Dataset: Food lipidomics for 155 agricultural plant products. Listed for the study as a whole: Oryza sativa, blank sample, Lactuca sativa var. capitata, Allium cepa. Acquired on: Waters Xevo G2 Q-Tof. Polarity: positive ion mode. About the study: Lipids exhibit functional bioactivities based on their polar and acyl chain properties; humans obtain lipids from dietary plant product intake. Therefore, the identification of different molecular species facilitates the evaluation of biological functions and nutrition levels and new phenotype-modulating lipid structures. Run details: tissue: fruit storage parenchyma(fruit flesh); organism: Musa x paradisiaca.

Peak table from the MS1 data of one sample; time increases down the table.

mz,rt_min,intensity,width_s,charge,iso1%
1365.2826,12.02,3.2e2,4,-,-
1297.2493,12.02,4.0e2,5,-,-
207.1622,12.03,5.4e2,3,-,-
209.0832,12.04,3.3e2,3,-,-
251.1821,12.04,3.4e2,3,-,-
111.0894,12.05,6.6e2,2,-,-
118.0876,12.05,3.0e2,2,-,-
125.1083,12.06,5.3e2,5,-,-
129.1013,12.06,5.2e2,3,-,-
111.1188,12.06,4.4e2,2,-,-
690.5055,12.06,3.2e2,3,-,-
139.1248,12.07,4.6e2,7,-,-
128.1049,12.07,7.4e2,2,-,-
156.1377,12.08,3.0e2,2,-,-
265.1405,12.09,4.9e2,1,-,-
1323.2527,12.09,4.1e2,3,-,-
114.0935,12.09,3.0e2,4,-,-
1299.2506,12.09,2.9e2,3,-,-
167.0342,12.10,4.9e2,2,-,-
142.1261,12.10,4.4e2,2,-,-
190.9580,12.11,8.4e2,4,-,-
1297.2377,12.11,4.1e2,4,-,-
171.1332,12.11,4.1e2,2,-,-
183.1459,12.11,5.0e2,2,-,-
301.2145,12.12,5.5e2,5,-,-
207.1555,12.12,4.0e2,5,-,-
1298.2554,12.13,5.3e2,1,-,-
207.1518,12.14,2.9e2,2,-,-
129.0968,12.14,3.8e2,4,-,-
237.1839,12.15,5.0e2,2,-,-
125.1080,12.15,4.4e2,3,-,-
327.0749,12.15,3.8e2,2,-,-
428.3793,12.15,3.3e2,2,-,-
195.0543,12.15,2.9e2,2,-,-
139.1226,12.15,5.5e2,2,-,-
199.1707,12.16,6.5e2,3,-,-
190.9565,12.16,9.5e2,2,-,-
1297.2464,12.16,4.8e2,3,-,-
241.2052,12.16,4.5e2,1,-,-
263.1985,12.16,4.1e2,1,-,-
